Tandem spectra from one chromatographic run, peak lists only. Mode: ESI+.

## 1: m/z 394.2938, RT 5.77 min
117.0638 = 511
135.0051 = 544
190.0861 = 522
193.0659 = 378
264.0805 = 622
268.2616 = 289
292.1606 = 244
293.2091 = 333
301.9097 = 411
308.0111 = 366
308.1508 = 455
309.9102 = 466
311.1655 = 999
324.9758 = 322
328.9586 = 89
329.0741 = 611
334.9547 = 389
352.2999 = 522
363.1985 = 577
377.2522 = 378
379.2374 = 466
392.2700 = 466

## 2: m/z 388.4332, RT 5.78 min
93.0659 = 483
95.0825 = 185
239.1234 = 266
244.8962 = 242
263.2405 = 395
269.2440 = 999
269.2761 = 113
270.2530 = 314
300.9286 = 258
310.2220 = 218
329.9590 = 411
342.1891 = 242
347.1686 = 370
365.2908 = 290
373.2360 = 322
376.3214 = 81
380.6996 = 250

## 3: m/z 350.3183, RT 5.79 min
114.0545 = 156
136.9262 = 46
140.0379 = 999
141.0358 = 142
141.9517 = 133
171.1288 = 170
209.1521 = 275
218.1911 = 202
220.7467 = 174
220.9537 = 46
227.1214 = 179
229.0235 = 165
238.3027 = 325
240.0721 = 206
241.9378 = 280
244.9748 = 183
255.9316 = 170
272.9553 = 142
288.2526 = 73
308.1160 = 192
314.2690 = 78
322.1984 = 105
335.2535 = 142

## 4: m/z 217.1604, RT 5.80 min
88.0842 = 595
90.1031 = 999
169.8065 = 616
192.9914 = 510
193.0854 = 191
195.2118 = 510
215.1454 = 744

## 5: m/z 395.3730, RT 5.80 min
223.9600 = 578
225.1049 = 765
279.1505 = 500
280.9719 = 406
302.1760 = 999
312.3179 = 687
318.9601 = 578
330.9502 = 656
336.2816 = 765
349.9027 = 624
350.0814 = 765
352.1021 = 640
353.2754 = 406
354.0088 = 515
357.8226 = 546
358.8282 = 421
359.2920 = 578
360.8702 = 297
361.1084 = 234
367.0271 = 531
373.1592 = 624
393.2599 = 265
393.3072 = 375

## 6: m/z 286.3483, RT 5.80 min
98.0959 = 603
151.0052 = 964
187.0751 = 568
188.8319 = 758
217.7769 = 310
222.8477 = 620
227.1904 = 413
230.2175 = 620
231.1423 = 999
263.8382 = 241
269.2043 = 827
271.1339 = 947
284.1694 = 809

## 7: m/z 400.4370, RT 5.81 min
109.1092 = 999
140.9176 = 731
155.1060 = 625
171.1391 = 500
198.9519 = 535
242.9446 = 714
252.9765 = 821
254.8884 = 660
281.1719 = 821
281.2428 = 892
282.2800 = 339
283.2945 = 963
284.9883 = 928
290.2320 = 946
308.2206 = 535
311.1900 = 464
325.1407 = 749
328.1615 = 857
340.8946 = 874
350.9939 = 963
351.7286 = 607
357.1716 = 660
359.8615 = 803
376.1361 = 678
397.7032 = 767
398.1002 = 625
398.1597 = 375
398.3304 = 607

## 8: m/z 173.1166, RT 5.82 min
98.9332 = 523
107.0819 = 618
120.1080 = 999
130.0009 = 555
131.0215 = 809
132.0392 = 618
140.1062 = 618
171.0922 = 397

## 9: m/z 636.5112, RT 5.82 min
107.0531 = 939
169.8842 = 899
256.8905 = 859
308.1962 = 819
315.0912 = 679
321.1990 = 979
340.9460 = 819
344.9662 = 939
375.1835 = 580
386.9678 = 819
395.2350 = 659
437.9942 = 779
478.5734 = 779
484.2925 = 679
499.1791 = 759
543.8814 = 640
552.8320 = 779
569.2230 = 739
570.9618 = 839
594.4379 = 779
601.3515 = 679
603.4221 = 699
621.4090 = 640
622.3517 = 679
630.7139 = 679
633.3599 = 679
633.4452 = 599
633.9561 = 999

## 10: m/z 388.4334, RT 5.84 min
135.1184 = 688
225.1107 = 982
239.0372 = 524
242.9942 = 688
269.2471 = 704
270.2582 = 753
275.6970 = 933
290.9205 = 655
303.0689 = 622
307.2538 = 671
329.0055 = 508
329.8686 = 671
342.8960 = 704
344.6595 = 573
352.2624 = 524
356.1419 = 524
367.1832 = 344
367.6752 = 950
368.2897 = 655
369.7039 = 999
370.2665 = 508
386.3261 = 590

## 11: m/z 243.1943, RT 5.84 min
176.9902 = 343
183.0932 = 874
188.9220 = 562
223.1358 = 827
226.1837 = 577
230.0574 = 780
241.0317 = 500
241.1637 = 999

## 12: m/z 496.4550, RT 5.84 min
99.0401 = 276
149.1331 = 357
156.9476 = 276
184.0710 = 999
216.9612 = 300
232.0384 = 333
284.9614 = 300
285.9935 = 447
293.8533 = 284
342.8039 = 211
345.0770 = 227
359.2428 = 244
367.1489 = 268
373.2935 = 195
375.1450 = 325
379.2528 = 422
391.0767 = 439
395.1836 = 252
401.2107 = 333
421.1936 = 382
433.3262 = 333
437.2242 = 300
462.1078 = 171
475.9175 = 252
481.3283 = 130
493.2796 = 300
493.3149 = 244
494.2390 = 325

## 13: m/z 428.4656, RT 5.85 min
121.0365 = 564
135.1115 = 725
156.9452 = 500
235.1036 = 644
264.0061 = 661
267.1969 = 580
273.1685 = 854
293.0557 = 387
301.7782 = 693
312.0822 = 97
312.2614 = 532
314.9005 = 532
323.2956 = 693
329.9300 = 661
341.0232 = 596
365.8386 = 806
366.9583 = 676
369.1609 = 242
375.0871 = 999
381.1228 = 644
382.1956 = 564
388.2134 = 290
389.6968 = 612
405.1740 = 467
411.3452 = 661
413.2805 = 467
424.9793 = 483
425.3732 = 516

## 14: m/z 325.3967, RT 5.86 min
74.9866 = 482
101.0622 = 758
111.0781 = 482
113.9505 = 689
141.1068 = 896
195.1369 = 844
213.8166 = 913
233.1524 = 517
256.1387 = 637
263.1665 = 689
265.1562 = 999
265.2526 = 741
281.1689 = 964
281.3011 = 603
285.2776 = 568
307.3170 = 620
323.1709 = 586
323.2030 = 551
323.2460 = 654

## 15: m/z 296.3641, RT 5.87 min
102.9633 = 87
128.1001 = 434
165.1256 = 521
196.1917 = 174
201.8731 = 478
217.0378 = 637
232.0929 = 565
240.2388 = 521
257.2353 = 565
276.2031 = 159
277.2226 = 391
281.0455 = 579
294.2046 = 999

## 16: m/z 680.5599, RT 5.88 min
135.0839 = 396
244.8746 = 376
249.1086 = 406
288.3203 = 356
295.1888 = 307
307.7950 = 376
315.0139 = 435
335.1845 = 346
388.9553 = 386
417.2262 = 336
421.3348 = 396
483.9386 = 336
517.2650 = 406
537.3912 = 544
543.2837 = 326
545.8607 = 455
566.1328 = 346
580.3096 = 356
592.2722 = 336
602.6069 = 356
616.1929 = 495
632.8052 = 326
654.6026 = 366
677.3841 = 999
677.8903 = 534
678.3796 = 445
678.9294 = 623
679.0123 = 356

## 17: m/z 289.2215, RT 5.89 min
100.0765 = 244
113.0622 = 203
189.0234 = 213
189.0836 = 238
193.1159 = 198
201.1557 = 178
202.0060 = 228
228.1783 = 152
233.0906 = 999
253.1952 = 213
268.7835 = 178
271.2881 = 76
273.2119 = 218
287.0783 = 198
287.1289 = 188

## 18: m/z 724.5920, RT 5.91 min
89.0599 = 762
135.0053 = 776
139.0768 = 539
227.2027 = 999
247.1623 = 644
248.1299 = 683
249.2281 = 618
279.2439 = 500
291.1926 = 578
379.9435 = 565
408.1560 = 526
438.4615 = 618
450.3570 = 500
455.2430 = 605
479.2709 = 500
507.2946 = 539
519.3172 = 618
531.8293 = 683
549.3530 = 513
591.3527 = 513
622.3230 = 552
627.1526 = 526
632.2899 = 592
644.9812 = 658
646.4272 = 723
699.3840 = 605
721.9317 = 605
722.4330 = 539

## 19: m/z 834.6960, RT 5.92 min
135.0100 = 919
190.0041 = 666
227.1936 = 650
283.1577 = 967
304.9740 = 523
359.2207 = 602
414.9494 = 904
497.2879 = 634
561.2153 = 539
562.9418 = 602
575.4979 = 713
630.8698 = 571
633.9421 = 555
659.3867 = 999
677.4839 = 713
682.6364 = 523
696.1778 = 666
697.9902 = 824
743.2507 = 888
747.3427 = 745
769.3638 = 555
769.4576 = 682
775.1309 = 571
790.9937 = 682
792.6902 = 650
822.3738 = 618
831.4896 = 571
832.4690 = 539

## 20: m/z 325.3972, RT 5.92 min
135.1210 = 711
206.9625 = 982
234.9393 = 796
251.9336 = 677
265.2073 = 491
267.1713 = 491
267.2803 = 660
268.2620 = 779
268.3271 = 322
269.1361 = 203
283.0773 = 609
284.0456 = 220
285.2810 = 796
285.8896 = 271
286.2834 = 609
286.3137 = 627
287.2639 = 169
287.2909 = 423
290.1444 = 880
296.2955 = 694
303.2911 = 660
305.2451 = 322
316.9912 = 627
323.2282 = 999

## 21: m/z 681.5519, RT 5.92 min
135.0076 = 795
181.1093 = 931
227.1307 = 559
302.9204 = 643
357.3038 = 610
359.0322 = 643
375.1032 = 592
393.1971 = 711
425.9240 = 575
470.0634 = 999
473.1053 = 745
528.0596 = 677
541.5229 = 965
550.0061 = 660
599.3277 = 863
616.1190 = 626
619.3483 = 592
628.7975 = 575
630.0604 = 795
633.2659 = 778
636.3641 = 982
637.6749 = 660
645.3654 = 643
667.3043 = 610
677.9967 = 897
678.8363 = 575
679.4043 = 897
681.5555 = 643

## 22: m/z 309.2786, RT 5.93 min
82.0927 = 225
134.9521 = 73
160.1320 = 278
165.0886 = 337
183.0449 = 245
187.0480 = 304
195.9242 = 40
203.8967 = 450
227.0616 = 265
242.8766 = 238
245.1831 = 271
248.1391 = 99
263.1939 = 199
270.3156 = 218
289.1825 = 251
291.2002 = 999
292.1915 = 192
293.1753 = 218
307.2042 = 337

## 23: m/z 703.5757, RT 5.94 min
96.0199 = 521
227.1944 = 999
228.2144 = 425
233.1250 = 638
327.2290 = 436
330.2160 = 351
338.9507 = 361
365.1353 = 563
365.2683 = 340
387.2462 = 500
406.2045 = 415
432.1718 = 542
436.0439 = 383
460.3002 = 383
473.2523 = 351
488.1760 = 691
518.3109 = 383
533.3765 = 478
553.2818 = 383
609.6756 = 436
623.1569 = 446
626.2252 = 425
659.3864 = 563
664.3312 = 351
673.0112 = 404
687.4220 = 361
700.7366 = 638
701.8537 = 531

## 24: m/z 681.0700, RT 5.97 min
239.1665 = 666
259.1341 = 590
270.7505 = 575
289.1145 = 530
289.1652 = 787
333.2162 = 651
355.1888 = 575
369.1456 = 621
395.2706 = 530
436.8914 = 666
461.2564 = 530
464.2654 = 848
467.8393 = 697
506.3083 = 545
550.2805 = 530
555.2955 = 560
559.1422 = 666
584.0391 = 545
587.2075 = 560
618.6987 = 666
640.8834 = 560
644.2476 = 621
659.0892 = 590
665.2949 = 606
669.4070 = 606
678.3721 = 697
678.4879 = 999
679.4366 = 590

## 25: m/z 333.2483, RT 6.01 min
210.0075 = 250
213.9910 = 304
215.0576 = 310
216.1883 = 310
223.7605 = 88
253.2129 = 999
253.2500 = 230
253.8001 = 101
254.0918 = 81
254.2122 = 412
256.2372 = 216
257.9376 = 230
259.0669 = 236
273.8732 = 196
297.0615 = 223
311.2743 = 128
312.8701 = 223
313.1834 = 283
320.2085 = 135
331.2036 = 149

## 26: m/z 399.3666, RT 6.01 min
116.0606 = 296
158.7977 = 240
165.0717 = 320
167.0614 = 328
233.1673 = 416
250.8827 = 360
280.1919 = 376
283.2711 = 400
296.2971 = 240
297.3084 = 376
319.1341 = 208
329.1283 = 312
329.1933 = 224
332.9485 = 384
355.1364 = 320
356.1630 = 352
357.1479 = 999
360.1410 = 248
361.1045 = 248
361.2255 = 328
372.7211 = 408
378.1649 = 296
380.3231 = 360
383.2351 = 328
397.1797 = 264
397.2273 = 312
399.3609 = 464

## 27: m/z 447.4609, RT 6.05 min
126.0522 = 265
155.1086 = 258
177.1148 = 375
178.0534 = 289
207.0911 = 445
213.8135 = 421
221.0425 = 265
272.0094 = 343
277.2125 = 296
283.2545 = 250
295.8796 = 296
304.1300 = 336
306.1703 = 289
322.3128 = 359
325.1481 = 250
331.0987 = 554
351.9677 = 328
356.1535 = 320
357.0816 = 336
361.0177 = 250
368.1411 = 304
390.3690 = 336
399.0498 = 265
401.1632 = 304
405.4267 = 351
445.2049 = 359
445.2536 = 289
445.3076 = 999

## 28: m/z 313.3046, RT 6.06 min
128.9911 = 493
188.9632 = 455
197.1711 = 63
209.0082 = 519
226.1031 = 999
249.2184 = 569
275.1630 = 316
278.2138 = 367
295.1579 = 417
311.1937 = 202
311.2464 = 443
311.3039 = 607

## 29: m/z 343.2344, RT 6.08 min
105.0334 = 485
142.0109 = 290
163.0752 = 999
163.1981 = 106
171.1001 = 254
173.1048 = 183
191.0255 = 272
196.1274 = 219
202.9628 = 213
205.1228 = 301
231.1089 = 260
276.2326 = 225
285.2739 = 112
299.1536 = 189
299.9250 = 230
300.1318 = 378
300.1640 = 378
303.0655 = 313
307.2573 = 236
310.1765 = 47
313.1693 = 207
319.8419 = 118
341.2989 = 272
341.3674 = 248

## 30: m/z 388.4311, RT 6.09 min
135.0051 = 714
149.0190 = 553
175.1448 = 839
189.1245 = 642
228.1120 = 214
287.0376 = 696
289.8898 = 624
302.9754 = 375
331.0334 = 624
345.0549 = 89
345.1991 = 875
348.1740 = 999
349.1809 = 464
351.0461 = 571
352.2924 = 214
356.6679 = 892
368.0226 = 696
386.1620 = 678
386.2674 = 803

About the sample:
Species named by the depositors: Homo sapiens
Mass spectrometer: maXis
Preparation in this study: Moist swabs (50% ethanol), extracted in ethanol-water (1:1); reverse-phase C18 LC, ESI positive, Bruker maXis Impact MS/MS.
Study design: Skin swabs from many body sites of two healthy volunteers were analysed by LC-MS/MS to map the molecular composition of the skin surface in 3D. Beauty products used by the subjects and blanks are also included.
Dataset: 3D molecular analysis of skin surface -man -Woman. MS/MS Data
